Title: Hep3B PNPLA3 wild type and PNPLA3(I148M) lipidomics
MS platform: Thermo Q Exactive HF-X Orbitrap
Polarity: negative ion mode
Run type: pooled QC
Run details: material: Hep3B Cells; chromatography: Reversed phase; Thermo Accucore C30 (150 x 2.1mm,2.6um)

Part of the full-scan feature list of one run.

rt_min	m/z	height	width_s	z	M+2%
25.06	424.9109	8.2e4	5	1	-
25.06	260.9161	7.3e4	6	-	-
25.06	462.8794	7.2e4	5	-	-
25.06	326.9048	6.0e4	5	-	-
25.06	303.9132	5.9e4	19	-	-
25.06	408.9338	5.3e4	4	-	-
25.06	560.8855	5.2e4	6	-	-
25.06	258.9172	5.1e4	6	-	-
25.06	340.9461	4.5e4	5	-	-
25.06	628.8727	4.4e4	6	-	-
25.06	412.8520	3.9e4	5	-	-
25.06	330.8990	3.9e4	4	-	-
25.06	257.9188	3.8e4	6	-	-
25.08	288.9364	2.7e5	11	1	13
25.08	274.0878	4.5e4	10	-	-
25.08	788.5448	4.4e4	17	-	-
25.08	260.0356	3.8e4	10	-	-
25.09	203.9282	4.2e4	8	-	-
25.13	352.8535	4.6e4	3	-	-
25.13	508.8760	4.2e4	41	-	-
25.13	673.4813	4.2e4	23	-	-
25.16	372.9013	1.2e5	20	1	-
25.17	203.0596	2.0e5	20	1	-
25.17	804.5763	6.4e4	6	1	15
25.17	440.8886	6.1e4	32	1	-
25.17	217.1120	5.7e4	18	-	-
25.17	256.8738	5.4e4	9	-	-
25.17	258.8714	4.2e4	9	-	-
25.19	322.8866	7.3e4	15	-	-
25.19	256.9549	4.4e4	30	-	-
25.21	230.7660	8.8e4	18	-	-
25.21	502.8592	5.3e4	20	1	-
25.23	232.7635	1.5e5	18	-	-
25.23	234.7611	1.2e5	18	-	-
25.23	214.8789	7.0e4	13	-	-
25.23	210.8970	6.4e4	25	-	-
25.23	236.7586	4.1e4	16	-	-
25.24	212.8948	4.1e4	33	-	-
25.26	434.8716	7.7e4	15	1	-
25.26	570.8466	5.3e4	22	-	-
25.31	230.9555	4.2e4	25	-	-
27.26	804.5758	4.0e4	4	1	-
28.59	804.5760	5.6e4	4	-	-
